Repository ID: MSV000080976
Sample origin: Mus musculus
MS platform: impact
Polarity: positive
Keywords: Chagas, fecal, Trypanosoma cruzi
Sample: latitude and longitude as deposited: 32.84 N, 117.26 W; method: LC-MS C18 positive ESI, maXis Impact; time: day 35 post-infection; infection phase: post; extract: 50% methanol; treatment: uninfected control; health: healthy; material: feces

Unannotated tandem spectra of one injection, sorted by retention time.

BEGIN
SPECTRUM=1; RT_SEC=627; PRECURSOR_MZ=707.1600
mz|height
117.0954|1000
447.2942|835
439.2797|715
468.2993|710
175.1360|672
453.2938|663
157.1264|634
409.2678|607
563.3781|597
389.2542|571
END

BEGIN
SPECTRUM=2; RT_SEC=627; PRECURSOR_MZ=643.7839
mz|height
447.2937|1000
641.1841|748
505.3377|735
640.9306|729
389.2540|727
117.0954|694
621.4189|687
431.2824|671
641.4362|666
433.2776|647
END

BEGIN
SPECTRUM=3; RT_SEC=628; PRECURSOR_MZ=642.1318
mz|height
447.2950|1000
433.2787|836
505.3367|794
563.3770|790
389.2535|763
117.0960|697
431.2831|655
621.4188|654
491.3225|625
607.4022|562
END

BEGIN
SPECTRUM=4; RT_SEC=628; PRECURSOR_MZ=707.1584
mz|height
505.3358|1000
117.0958|966
447.2950|965
679.4593|909
389.2525|845
468.3015|819
621.4168|813
563.3729|740
497.3227|722
157.1260|712
END

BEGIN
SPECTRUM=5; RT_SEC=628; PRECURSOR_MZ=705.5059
mz|height
702.1412|1000
447.2939|876
117.0956|824
702.4736|779
175.1372|728
679.4586|617
563.3774|564
505.3366|552
621.4195|548
468.2999|534
END

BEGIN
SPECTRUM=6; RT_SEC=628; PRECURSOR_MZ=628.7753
mz|height
447.2924|1000
621.4191|891
389.2539|839
563.3771|790
505.3359|775
117.0954|726
438.2900|717
467.3123|682
409.2679|579
380.2489|528
END

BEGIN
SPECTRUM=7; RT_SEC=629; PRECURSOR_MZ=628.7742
mz|height
447.2960|1000
505.3366|846
621.4199|837
389.2525|779
563.3759|669
438.2892|612
117.0955|606
467.3097|545
409.2694|431
496.3314|383
END

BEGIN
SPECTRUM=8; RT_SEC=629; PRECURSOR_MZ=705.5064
mz|height
702.1371|1000
702.4730|723
117.0960|712
175.1374|587
447.2945|537
679.4608|521
701.8001|521
468.3020|519
389.2550|502
505.3345|441
END

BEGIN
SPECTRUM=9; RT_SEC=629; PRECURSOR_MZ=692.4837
mz|height
447.2936|1000
117.0955|931
389.2531|798
505.3371|777
679.4661|763
175.1372|737
446.2871|724
563.3752|709
438.2922|680
504.3298|650
END

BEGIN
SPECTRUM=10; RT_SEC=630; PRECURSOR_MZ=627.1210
mz|height
447.2941|1000
621.4197|907
505.3354|871
389.2522|833
563.3770|638
409.2684|579
117.0954|562
438.2918|561
467.3120|561
496.3303|494
END

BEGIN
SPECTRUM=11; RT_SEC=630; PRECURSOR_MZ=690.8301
mz|height
688.7147|1000
688.4670|928
688.9664|833
447.2937|812
117.0956|755
505.3364|754
687.7972|720
687.4639|701
175.1373|681
389.2525|594
END

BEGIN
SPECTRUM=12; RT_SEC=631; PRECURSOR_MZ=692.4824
mz|height
117.0959|1000
447.2954|924
621.4203|856
505.3364|778
389.2534|769
563.3774|751
446.2884|720
679.4624|657
417.2684|636
175.1363|621
END

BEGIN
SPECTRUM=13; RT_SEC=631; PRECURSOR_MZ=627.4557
mz|height
447.2948|1000
621.4190|924
505.3374|837
389.2534|784
563.3779|708
409.2695|572
438.2911|520
117.0956|493
467.3098|483
380.2502|480
END

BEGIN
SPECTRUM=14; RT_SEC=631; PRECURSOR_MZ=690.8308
mz|height
688.7154|1000
117.0955|928
447.2932|919
505.3346|824
389.2525|793
688.4650|728
688.9651|701
679.4625|699
563.3760|664
475.3064|663
END

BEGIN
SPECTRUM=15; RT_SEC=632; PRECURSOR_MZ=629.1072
mz|height
447.2953|1000
621.4188|898
389.2530|859
505.3363|766
563.3766|738
438.2914|717
409.2697|596
467.3113|554
117.0957|553
496.3318|446
END

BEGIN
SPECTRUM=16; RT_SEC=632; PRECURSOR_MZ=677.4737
mz|height
675.1961|1000
447.2960|694
563.3776|681
675.4474|668
505.3361|581
453.2965|564
117.0954|559
389.2517|545
175.1372|524
424.2760|519
END

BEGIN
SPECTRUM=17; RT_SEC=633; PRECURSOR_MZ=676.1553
mz|height
673.1232|1000
447.2947|991
673.4597|937
419.2645|867
117.0960|743
505.3373|733
621.4173|720
482.3165|707
672.7893|695
389.2541|691
END

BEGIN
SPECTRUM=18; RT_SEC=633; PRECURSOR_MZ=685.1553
mz|height
117.0960|1000
447.2956|882
389.2535|696
175.1368|677
628.7632|665
417.2670|639
621.4187|625
629.0989|623
563.3755|593
505.3321|582
END

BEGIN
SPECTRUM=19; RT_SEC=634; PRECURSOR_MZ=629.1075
mz|height
447.2939|1000
621.4197|922
389.2536|842
505.3359|841
563.3776|746
438.2904|650
409.2689|609
467.3113|543
117.0956|539
496.3313|534
END

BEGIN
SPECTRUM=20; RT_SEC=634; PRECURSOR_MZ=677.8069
mz|height
117.0956|1000
424.2738|905
447.2939|894
505.3362|834
453.2943|805
621.4198|754
389.2548|741
563.3770|730
482.3165|695
419.2639|626
END

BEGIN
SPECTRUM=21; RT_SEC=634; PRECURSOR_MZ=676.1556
mz|height
505.3352|1000
419.2650|982
117.0956|961
447.2940|961
621.4183|863
389.2511|788
438.2907|787
175.1364|774
424.2721|772
453.2937|758
END

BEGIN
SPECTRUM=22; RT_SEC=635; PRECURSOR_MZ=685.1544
mz|height
629.0934|1000
117.0961|929
447.2940|762
175.1364|688
389.2534|674
628.7628|629
446.2890|624
505.3312|611
629.4312|567
621.4213|547
END

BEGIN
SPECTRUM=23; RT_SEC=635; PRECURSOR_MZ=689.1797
mz|height
687.1271|1000
686.7911|797
687.4614|633
447.2928|394
679.4599|373
505.3342|357
504.3300|341
389.2538|303
621.4172|303
475.3068|302
END

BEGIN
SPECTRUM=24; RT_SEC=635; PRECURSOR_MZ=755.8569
mz|height
755.8456|1000
447.2954|31
175.1374|28
117.0950|28
99.0867|27
438.2908|27
563.3788|25
454.2886|23
505.3345|21
711.9677|21
END

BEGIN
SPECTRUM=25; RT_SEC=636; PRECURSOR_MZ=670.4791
mz|height
419.2640|1000
389.2539|866
447.2950|808
505.3368|790
117.0955|779
175.1370|714
438.2916|635
233.1784|594
424.2721|594
563.3760|551
END

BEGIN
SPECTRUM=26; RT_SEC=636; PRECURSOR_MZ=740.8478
mz|height
157.1257|1000
117.0946|871
737.4984|851
446.2873|817
133.0908|762
453.2944|756
692.4675|742
563.3786|732
432.2750|725
175.1391|717
END

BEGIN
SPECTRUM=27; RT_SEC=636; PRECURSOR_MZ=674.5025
mz|height
447.2956|1000
505.3376|839
389.2542|820
117.0958|777
419.2644|699
621.4188|684
477.3054|642
482.3178|607
424.2750|590
563.3795|580
END

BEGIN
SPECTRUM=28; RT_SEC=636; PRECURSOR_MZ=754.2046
mz|height
750.8342|1000
750.5055|872
751.1687|668
117.0950|592
175.1365|544
447.2941|408
157.1262|402
679.4605|398
751.5042|388
505.3379|363
END

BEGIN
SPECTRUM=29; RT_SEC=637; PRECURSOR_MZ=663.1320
mz|height
117.0957|1000
447.2957|935
505.3369|666
389.2549|629
563.3804|626
431.2824|594
621.4185|592
460.3028|576
402.2621|551
491.3210|535
END

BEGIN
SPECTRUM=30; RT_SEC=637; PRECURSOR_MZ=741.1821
mz|height
117.0951|1000
175.1375|898
447.2931|778
737.5066|715
157.1267|709
461.2972|625
505.3355|588
621.4214|588
403.2534|587
389.2541|584
END

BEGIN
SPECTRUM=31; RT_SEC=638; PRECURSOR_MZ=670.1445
mz|height
117.0953|1000
447.2980|721
175.1375|693
505.3370|569
389.2537|529
453.2938|478
621.4215|477
395.2535|474
419.2642|472
482.3186|461
END

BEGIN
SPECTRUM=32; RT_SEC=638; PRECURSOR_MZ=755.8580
mz|height
447.2939|1000
117.0962|932
737.5014|853
505.3364|814
175.1363|798
679.4625|781
483.3077|771
541.3482|767
563.3795|749
621.4172|742
END

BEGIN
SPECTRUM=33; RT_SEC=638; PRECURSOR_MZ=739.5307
mz|height
736.1594|1000
736.4937|817
735.8258|682
737.5034|431
117.0959|410
621.4165|346
447.2970|340
736.8277|308
409.2675|292
505.3369|288
END

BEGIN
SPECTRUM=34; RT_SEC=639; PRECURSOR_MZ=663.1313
mz|height
447.2939|1000
431.2838|845
389.2532|807
433.2790|781
117.0957|759
505.3358|753
621.4214|729
460.3040|699
607.4058|669
491.3221|659
END

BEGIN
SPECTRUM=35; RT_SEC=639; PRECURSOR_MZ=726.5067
mz|height
117.0961|1000
447.3002|755
175.1377|753
679.4605|698
424.2761|696
439.2817|684
497.3222|676
505.3350|660
677.7945|613
157.1262|602
END

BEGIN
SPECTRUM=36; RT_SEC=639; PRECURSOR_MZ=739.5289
mz|height
736.4959|1000
736.1610|979
735.8257|782
737.5031|578
175.1373|488
117.0960|465
389.2516|435
461.2947|420
505.3370|399
447.2956|373
END

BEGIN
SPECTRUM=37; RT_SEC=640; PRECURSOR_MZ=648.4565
mz|height
447.2945|1000
438.2916|698
389.2530|693
621.4193|675
467.3133|649
563.3784|649
505.3360|646
409.2670|595
175.1367|497
629.0972|484
END

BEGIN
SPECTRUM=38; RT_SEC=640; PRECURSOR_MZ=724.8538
mz|height
721.4868|1000
721.8179|690
117.0958|479
175.1361|465
721.1518|456
447.2928|396
505.3327|393
722.1562|374
679.4606|354
721.7409|323
END

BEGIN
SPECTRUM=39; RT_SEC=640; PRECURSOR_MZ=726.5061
mz|height
117.0954|1000
439.2816|869
505.3343|838
447.2967|801
175.1389|799
679.4606|798
417.2674|713
410.2579|713
497.3201|705
563.3814|644
END

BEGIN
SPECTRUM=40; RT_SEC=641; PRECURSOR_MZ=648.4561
mz|height
447.2943|1000
563.3766|779
409.2677|762
621.4189|731
505.3354|729
389.2509|679
438.2909|633
380.2488|541
467.3108|539
117.0956|523
END

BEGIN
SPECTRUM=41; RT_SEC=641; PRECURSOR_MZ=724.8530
mz|height
721.4856|1000
721.8209|618
721.1501|591
117.0955|521
468.3026|508
389.2541|463
447.2940|456
175.1370|447
679.4603|409
505.3375|402
END

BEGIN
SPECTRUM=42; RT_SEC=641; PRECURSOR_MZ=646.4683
mz|height
447.2943|1000
389.2514|862
505.3372|800
621.4189|741
409.2711|668
563.3782|650
643.7716|640
467.3114|625
643.4371|560
438.2907|553
END

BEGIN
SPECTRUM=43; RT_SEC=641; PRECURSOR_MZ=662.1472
mz|height
447.2952|1000
433.2793|844
505.3339|809
491.3203|808
563.3777|798
621.4208|785
389.2541|745
489.3228|716
431.2811|691
409.2688|660
END

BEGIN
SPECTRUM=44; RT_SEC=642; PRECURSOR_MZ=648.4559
mz|height
447.2938|1000
389.2538|849
621.4216|748
505.3367|694
409.2693|687
563.3784|669
438.2930|551
467.3121|535
380.2477|522
117.0960|444
END

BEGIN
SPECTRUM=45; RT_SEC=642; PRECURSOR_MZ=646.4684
mz|height
447.2945|1000
621.4199|945
505.3375|851
563.3777|826
389.2539|823
409.2706|822
438.2910|636
467.3141|589
380.2485|566
117.0958|498
END

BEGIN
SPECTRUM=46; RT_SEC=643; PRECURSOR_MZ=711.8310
mz|height
505.3351|1000
446.2874|951
447.2946|944
117.0963|887
679.4596|785
504.3318|781
563.3782|732
621.4185|697
475.3072|686
389.2556|669
END

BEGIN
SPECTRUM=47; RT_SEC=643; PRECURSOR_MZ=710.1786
mz|height
117.0959|1000
707.1458|978
706.8130|854
447.2924|779
504.3305|710
505.3387|701
175.1365|669
621.4213|666
417.2663|661
438.2903|661
END

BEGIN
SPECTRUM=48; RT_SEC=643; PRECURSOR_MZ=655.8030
mz|height
447.2948|1000
117.0959|986
389.2531|773
431.2800|728
402.2618|674
433.2807|655
489.3246|616
563.3810|563
438.2914|558
460.3043|556
END

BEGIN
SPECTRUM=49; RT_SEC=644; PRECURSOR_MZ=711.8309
mz|height
117.0953|1000
446.2894|948
447.2943|836
505.3361|781
679.4604|773
409.2704|766
389.2505|740
621.4200|723
475.3082|686
504.3283|649
END

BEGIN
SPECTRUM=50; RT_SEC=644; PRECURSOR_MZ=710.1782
mz|height
447.2947|1000
117.0956|875
175.1367|703
679.4603|701
505.3350|694
504.3309|616
621.4180|608
706.8116|591
389.2532|555
446.2858|545
END

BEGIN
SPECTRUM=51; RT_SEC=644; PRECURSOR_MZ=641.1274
mz|height
447.2953|1000
389.2536|751
438.2912|708
409.2698|684
505.3382|651
467.3109|631
563.3769|554
117.0951|522
621.4175|505
380.2492|493
END

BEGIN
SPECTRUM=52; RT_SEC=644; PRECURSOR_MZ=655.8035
mz|height
117.0956|1000
447.2940|972
653.4315|888
431.2817|824
175.1376|781
433.2790|762
389.2528|691
460.3044|668
402.2639|600
505.3362|588
END

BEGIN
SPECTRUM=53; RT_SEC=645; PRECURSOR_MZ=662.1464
mz|height
447.2927|1000
621.4203|878
433.2776|857
489.3227|812
402.2622|784
563.3788|748
460.3043|720
505.3378|712
431.2802|692
607.4040|690
END

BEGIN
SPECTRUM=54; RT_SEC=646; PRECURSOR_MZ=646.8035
mz|height
447.2950|1000
621.4199|950
505.3370|869
389.2529|746
563.3776|742
467.3107|671
409.2693|662
438.2904|634
496.3326|551
380.2479|531
END

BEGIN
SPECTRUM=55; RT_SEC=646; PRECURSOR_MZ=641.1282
mz|height
447.2947|1000
438.2907|851
389.2545|835
505.3371|835
467.3117|772
409.2717|724
117.0961|639
380.2482|624
621.4178|593
563.3801|551
END

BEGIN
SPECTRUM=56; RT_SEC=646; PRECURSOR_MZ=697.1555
mz|height
117.0956|1000
447.2926|981
621.4194|959
424.2742|890
563.3741|887
409.2686|847
389.2526|827
482.3169|754
679.4611|747
438.2902|744
END

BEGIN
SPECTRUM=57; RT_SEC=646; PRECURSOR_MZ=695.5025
mz|height
692.4697|1000
505.3358|859
447.2945|857
679.4638|829
117.0957|803
621.4202|793
563.3770|712
389.2516|671
482.3156|646
453.2980|636
END

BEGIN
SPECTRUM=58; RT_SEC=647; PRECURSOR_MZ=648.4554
mz|height
447.2942|1000
621.4200|851
389.2537|812
505.3364|786
563.3781|764
438.2913|745
467.3114|724
409.2695|621
496.3333|608
645.6796|588
END

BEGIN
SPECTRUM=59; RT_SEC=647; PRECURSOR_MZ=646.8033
mz|height
447.2949|1000
505.3364|815
621.4185|783
389.2527|712
563.3779|689
438.2904|602
467.3116|553
409.2703|551
380.2491|471
117.0955|424
END

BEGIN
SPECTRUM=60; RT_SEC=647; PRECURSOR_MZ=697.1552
mz|height
482.3167|1000
117.0959|965
447.2943|949
424.2775|937
453.2939|908
621.4194|893
679.4611|836
467.3125|834
409.2716|829
505.3351|829
END

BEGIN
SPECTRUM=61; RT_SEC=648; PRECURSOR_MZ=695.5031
mz|height
621.4220|1000
389.2532|988
447.2946|962
482.3172|902
453.2970|874
505.3369|865
438.2899|842
117.0960|829
651.4302|807
563.3818|779
END

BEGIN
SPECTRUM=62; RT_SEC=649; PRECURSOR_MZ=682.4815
mz|height
679.4584|1000
678.9504|998
679.2042|885
389.2518|874
117.0963|868
663.1169|836
662.7845|774
447.2951|740
409.2693|737
496.3322|644
END

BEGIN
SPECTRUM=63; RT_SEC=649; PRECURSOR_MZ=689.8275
mz|height
117.0960|1000
424.2752|758
447.2963|754
395.2595|702
409.2726|691
482.3176|673
175.1381|610
563.3782|605
453.2967|582
389.2527|570
END

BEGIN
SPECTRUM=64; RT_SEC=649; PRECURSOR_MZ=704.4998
mz|height
648.4466|1000
648.1109|986
682.4675|711
682.1364|653
648.7784|649
117.0956|493
682.8055|490
702.1376|416
505.3353|373
447.2927|321
END

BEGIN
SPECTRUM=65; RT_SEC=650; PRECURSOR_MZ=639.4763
mz|height
409.2697|1000
447.2955|989
467.3116|895
438.2919|856
389.2531|754
505.3358|688
117.0963|677
563.3776|647
380.2483|633
496.3314|542
END

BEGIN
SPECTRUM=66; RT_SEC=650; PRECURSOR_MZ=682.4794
mz|height
679.4608|1000
678.9492|870
447.2941|814
505.3389|800
621.4217|761
431.2827|729
117.0962|674
489.3241|639
491.3228|639
175.1373|618
END

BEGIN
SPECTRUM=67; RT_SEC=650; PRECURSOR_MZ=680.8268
mz|height
677.7094|1000
677.9617|947
677.4594|829
678.4580|696
678.7014|479
678.2113|452
677.7943|442
678.9503|405
447.2951|279
621.4193|262
END

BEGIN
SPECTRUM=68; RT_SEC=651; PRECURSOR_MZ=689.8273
mz|height
117.0955|1000
424.2755|886
447.2963|869
419.2645|840
389.2513|727
453.2990|683
482.8180|618
482.3200|615
175.1355|614
409.2684|601
END

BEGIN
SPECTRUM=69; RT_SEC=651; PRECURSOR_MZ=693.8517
mz|height
505.3378|1000
679.4608|979
424.2768|959
447.2936|905
453.2968|897
621.4208|803
482.3145|798
409.2680|750
467.3123|733
389.2541|728
END

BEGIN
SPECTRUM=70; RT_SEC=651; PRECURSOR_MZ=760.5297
mz|height
175.1378|1000
157.1257|828
99.0855|738
447.2946|734
711.4886|621
505.3378|606
461.2943|605
432.2727|590
548.3598|584
496.3319|583
END

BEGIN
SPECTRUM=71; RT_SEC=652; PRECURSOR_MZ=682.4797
mz|height
679.4591|1000
447.2971|973
489.3242|973
117.0956|872
389.2538|869
438.2901|862
431.2832|860
460.3018|820
563.3799|784
505.3350|751
END

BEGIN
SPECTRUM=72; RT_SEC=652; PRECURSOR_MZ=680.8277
mz|height
677.9605|1000
677.7115|937
677.4582|555
678.2113|512
678.4584|437
447.2953|420
678.7014|398
389.2533|353
621.4192|345
665.4468|336
END

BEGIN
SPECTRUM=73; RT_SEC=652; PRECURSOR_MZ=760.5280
mz|height
760.5172|1000
117.0956|28
461.2937|27
157.1279|27
99.0858|25
447.2945|22
389.2522|22
548.3569|21
467.3101|21
432.2722|21
END

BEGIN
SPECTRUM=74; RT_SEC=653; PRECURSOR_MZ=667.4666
mz|height
648.4437|1000
648.1121|888
447.2940|664
438.2926|544
467.3120|492
505.3377|467
648.7792|445
380.2502|441
621.4199|420
409.2703|402
END

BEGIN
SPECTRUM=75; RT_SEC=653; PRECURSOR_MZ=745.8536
mz|height
447.2928|1000
696.8062|980
697.1473|952
424.2763|920
468.3023|907
99.0873|871
117.0965|871
737.5017|864
439.2811|826
511.3363|785
END

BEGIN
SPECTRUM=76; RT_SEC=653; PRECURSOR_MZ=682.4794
mz|height
447.2931|1000
679.4600|882
117.0960|866
460.3043|838
431.2826|836
389.2534|820
505.3364|811
489.3241|794
402.2617|741
438.2900|735
END

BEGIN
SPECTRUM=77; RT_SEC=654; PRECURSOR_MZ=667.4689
mz|height
447.2949|1000
389.2551|762
467.3134|721
563.3790|707
438.2912|683
409.2695|682
648.1108|657
621.4216|657
505.3363|619
117.0962|610
END

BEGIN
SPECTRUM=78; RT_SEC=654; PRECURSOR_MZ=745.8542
mz|height
117.0958|1000
526.3464|867
439.2831|865
497.3235|750
468.3043|747
511.3402|703
175.1376|700
737.5032|663
563.3783|653
460.3034|647
END

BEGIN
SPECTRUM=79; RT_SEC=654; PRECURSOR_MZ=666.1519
mz|height
447.2946|1000
663.1217|925
505.3361|916
563.3771|808
621.4197|801
438.2899|704
663.4563|700
409.2693|697
662.7838|676
467.3110|652
END

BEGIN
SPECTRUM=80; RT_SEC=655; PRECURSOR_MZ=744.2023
mz|height
740.8336|1000
740.4955|940
117.0959|902
741.1656|877
497.3243|729
410.2618|708
439.2810|637
175.1371|636
741.5003|632
468.3004|624
END

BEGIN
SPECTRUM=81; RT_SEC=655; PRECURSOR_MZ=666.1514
mz|height
447.2953|1000
438.2908|963
621.4188|939
389.2545|938
467.3131|894
505.3374|836
563.3784|785
409.2695|745
663.1180|739
117.0960|665
END

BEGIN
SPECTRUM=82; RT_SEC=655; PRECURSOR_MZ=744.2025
mz|height
741.1692|1000
740.8315|933
117.0951|776
468.3018|769
740.4961|670
175.1372|607
447.2961|585
439.2827|562
737.4996|556
438.2900|528
END

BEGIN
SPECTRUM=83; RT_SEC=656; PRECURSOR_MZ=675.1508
mz|height
447.2962|1000
117.0960|844
505.3381|842
433.2791|828
175.1369|808
467.3130|760
409.2701|757
431.2818|747
489.3236|733
438.2890|724
END

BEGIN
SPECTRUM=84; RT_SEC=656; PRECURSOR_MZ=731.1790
mz|height
682.4669|1000
446.2874|867
682.1343|867
117.0951|784
447.2917|779
504.3309|769
562.3726|740
682.8066|650
505.3371|644
475.3085|617
END

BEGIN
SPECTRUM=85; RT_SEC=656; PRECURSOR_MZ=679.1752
mz|height
677.4580|1000
431.2831|765
433.2798|657
402.2628|647
447.2933|634
389.2539|616
665.4448|613
621.4177|612
438.2930|594
409.2698|588
END

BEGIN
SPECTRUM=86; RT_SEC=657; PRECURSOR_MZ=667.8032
mz|height
447.2949|1000
438.2893|870
621.4180|846
505.3364|800
467.3111|795
563.3755|793
389.2528|775
409.2697|761
496.3310|662
117.0963|585
END

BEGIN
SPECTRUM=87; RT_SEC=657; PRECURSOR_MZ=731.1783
mz|height
117.0959|1000
475.3099|930
682.4665|909
679.4578|838
438.2916|830
175.1375|825
447.2924|817
446.2860|804
505.3343|787
621.4182|765
END

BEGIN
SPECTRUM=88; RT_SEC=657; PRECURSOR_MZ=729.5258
mz|height
726.4952|1000
446.2877|877
447.2922|836
726.1561|834
682.4645|819
682.1362|705
726.8311|667
438.2915|642
475.3070|635
233.1795|627
END

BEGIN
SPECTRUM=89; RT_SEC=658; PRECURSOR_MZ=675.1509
mz|height
117.0955|1000
447.2949|904
671.6973|805
175.1366|801
489.3231|786
409.2685|770
467.3088|749
505.3318|748
389.2511|719
438.2904|707
END

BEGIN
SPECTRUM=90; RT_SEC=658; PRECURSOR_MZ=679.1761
mz|height
677.4544|1000
431.2815|786
447.2931|693
460.3026|654
389.2523|630
402.2629|624
665.4442|621
409.2692|617
505.3347|606
117.0957|580
END

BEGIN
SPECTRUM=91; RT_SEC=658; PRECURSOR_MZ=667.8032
mz|height
447.2934|1000
621.4177|803
438.2889|736
505.3353|695
409.2698|687
467.3112|645
389.2518|640
563.3770|636
496.3299|550
380.2477|523
END

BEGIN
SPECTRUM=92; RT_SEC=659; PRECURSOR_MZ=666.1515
mz|height
447.2945|1000
505.3358|911
438.2906|891
621.4178|872
563.3781|830
389.2534|773
409.2690|768
467.3108|739
496.3307|604
117.0959|575
END

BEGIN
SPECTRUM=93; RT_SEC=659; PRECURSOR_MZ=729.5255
mz|height
447.2951|1000
475.3087|991
417.2634|893
679.4606|883
505.3356|882
504.3293|858
446.2845|842
117.0954|838
563.3748|823
726.4905|796
END

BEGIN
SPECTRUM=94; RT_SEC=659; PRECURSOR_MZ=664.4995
mz|height
447.2936|1000
389.2530|818
621.4182|795
467.3103|766
438.2882|746
409.2697|726
563.3762|715
505.3357|712
496.3318|626
380.2471|584
END

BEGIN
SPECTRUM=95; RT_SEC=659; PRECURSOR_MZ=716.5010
mz|height
667.7899|1000
714.4840|987
714.2318|919
453.2948|701
447.2924|693
482.3153|685
668.1299|665
438.2888|651
389.2505|601
467.3114|597
END

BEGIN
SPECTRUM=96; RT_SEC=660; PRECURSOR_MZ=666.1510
mz|height
447.2956|1000
621.4189|870
389.2543|866
505.3350|855
409.2693|790
438.2903|756
563.3779|753
467.3106|736
496.3333|621
380.2485|565
END

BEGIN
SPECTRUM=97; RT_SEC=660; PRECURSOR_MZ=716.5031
mz|height
714.2333|1000
453.2982|934
709.4717|858
447.2945|853
117.0956|842
438.2893|839
667.7946|837
505.3388|812
621.4208|791
496.3341|768
END

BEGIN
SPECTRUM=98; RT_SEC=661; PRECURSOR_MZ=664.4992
mz|height
447.2952|1000
621.4189|870
409.2711|864
505.3358|813
389.2533|789
467.3111|783
438.2903|778
563.3788|667
496.3316|605
380.2485|551
END

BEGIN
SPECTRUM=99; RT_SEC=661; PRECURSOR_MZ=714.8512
mz|height
667.7922|1000
667.4595|902
482.3150|825
447.2959|681
424.2783|645
389.2527|622
511.3372|608
668.1305|588
117.0961|575
419.2648|554
END

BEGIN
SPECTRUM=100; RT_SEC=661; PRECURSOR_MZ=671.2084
mz|height
667.7921|1000
668.1268|916
668.4609|391
667.4577|228
668.7953|163
669.1302|51
END

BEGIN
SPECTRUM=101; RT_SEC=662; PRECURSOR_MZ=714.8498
mz|height
667.7925|1000
424.2751|888
453.2951|859
667.4567|788
447.2931|779
679.4587|771
175.1369|762
117.0957|730
482.3174|719
621.4167|705
END

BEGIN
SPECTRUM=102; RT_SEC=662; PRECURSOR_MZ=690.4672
mz|height
667.7922|1000
667.4572|890
668.1256|591
668.4613|326
668.7942|114
687.4701|112
687.1348|99
688.7184|90
688.4722|80
686.8070|70
END

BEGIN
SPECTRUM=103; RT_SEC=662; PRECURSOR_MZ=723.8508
mz|height
667.7899|1000
667.4572|852
668.1271|605
668.4589|226
117.0959|168
701.8131|167
175.1383|148
701.4794|142
389.2516|124
447.2909|122
END

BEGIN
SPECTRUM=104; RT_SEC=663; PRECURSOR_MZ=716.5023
mz|height
447.2935|1000
482.3142|933
424.2749|887
679.4602|836
511.3378|809
709.4708|805
453.2945|760
438.2908|752
714.2335|749
467.3081|747
END

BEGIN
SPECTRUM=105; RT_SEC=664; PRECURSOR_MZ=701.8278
mz|height
682.4613|1000
699.2269|892
682.1320|650
447.2941|649
467.3081|633
699.4750|618
621.4194|595
679.4615|552
699.7288|551
402.2636|536
END

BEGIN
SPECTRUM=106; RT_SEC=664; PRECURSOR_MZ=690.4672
mz|height
667.7902|1000
667.4559|782
668.1245|726
668.4589|329
687.4725|311
687.1376|309
686.8032|248
687.8063|134
688.4679|120
668.7928|82
END

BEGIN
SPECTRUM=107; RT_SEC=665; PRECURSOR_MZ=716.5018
mz|height
453.2958|1000
482.3157|978
714.2343|869
679.4595|856
714.4849|851
424.2734|840
709.4691|836
511.3371|808
467.3114|801
117.0951|794
END

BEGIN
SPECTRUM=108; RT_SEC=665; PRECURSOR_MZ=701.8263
mz|height
431.2815|1000
699.2261|971
460.3035|957
402.2644|947
699.4788|942
438.2869|861
505.3324|846
679.4634|830
682.4634|817
447.2928|809
END

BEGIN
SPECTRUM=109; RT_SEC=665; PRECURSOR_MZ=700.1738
mz|height
563.3784|1000
697.1403|999
679.4634|890
431.2820|842
117.0945|801
505.3338|729
438.2897|725
402.2623|723
621.4171|701
175.1363|669
END

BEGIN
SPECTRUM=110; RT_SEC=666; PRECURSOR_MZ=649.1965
mz|height
645.6815|1000
117.0949|897
647.4317|799
438.2906|610
646.9385|577
175.1375|572
475.3026|570
417.2690|563
487.3286|540
562.3712|537
END

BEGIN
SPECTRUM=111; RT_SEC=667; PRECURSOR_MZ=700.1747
mz|height
447.2943|1000
431.2840|898
402.2632|890
433.2791|890
489.3235|862
467.3114|853
505.3352|809
175.1363|789
117.0959|766
460.3060|762
END

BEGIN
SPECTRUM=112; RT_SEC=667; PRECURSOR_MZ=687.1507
mz|height
667.4590|1000
667.7922|766
668.1248|723
467.3138|325
447.2952|296
679.4594|254
438.2907|252
668.4628|251
389.2539|245
409.2685|230
END

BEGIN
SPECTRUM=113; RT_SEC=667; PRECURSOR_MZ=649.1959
mz|height
563.3735|1000
438.2932|993
504.3296|937
647.4390|912
645.6818|840
374.2319|833
475.3152|818
525.3560|799
646.4315|799
467.3117|780
END

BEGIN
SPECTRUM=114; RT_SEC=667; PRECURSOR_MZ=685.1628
mz|height
682.4651|1000
682.1331|718
682.8021|522
682.2071|369
683.1357|305
667.4564|254
679.4605|199
681.9508|194
682.7100|184
447.2949|168
END

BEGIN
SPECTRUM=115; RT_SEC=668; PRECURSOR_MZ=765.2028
mz|height
716.4935|1000
716.1535|858
716.8257|792
117.0967|602
497.3228|462
99.0854|448
233.1795|406
175.1384|381
157.1255|366
489.3230|363
END

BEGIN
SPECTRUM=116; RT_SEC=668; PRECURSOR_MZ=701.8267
mz|height
447.2957|1000
431.2824|973
117.0962|775
460.3065|773
438.2903|745
679.4601|724
489.3249|720
621.4201|710
402.2612|699
389.2540|696
END

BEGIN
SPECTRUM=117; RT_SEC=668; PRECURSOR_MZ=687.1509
mz|height
667.4575|1000
679.4627|823
667.7923|817
447.2961|736
505.3374|720
438.2912|682
409.2697|674
621.4219|649
467.3123|579
389.2522|574
END

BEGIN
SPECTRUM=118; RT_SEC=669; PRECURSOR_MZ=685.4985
mz|height
682.4648|1000
682.1328|515
682.8028|450
679.4602|385
447.2940|374
505.3370|356
438.2925|338
682.2015|335
409.2707|334
563.3772|307
END
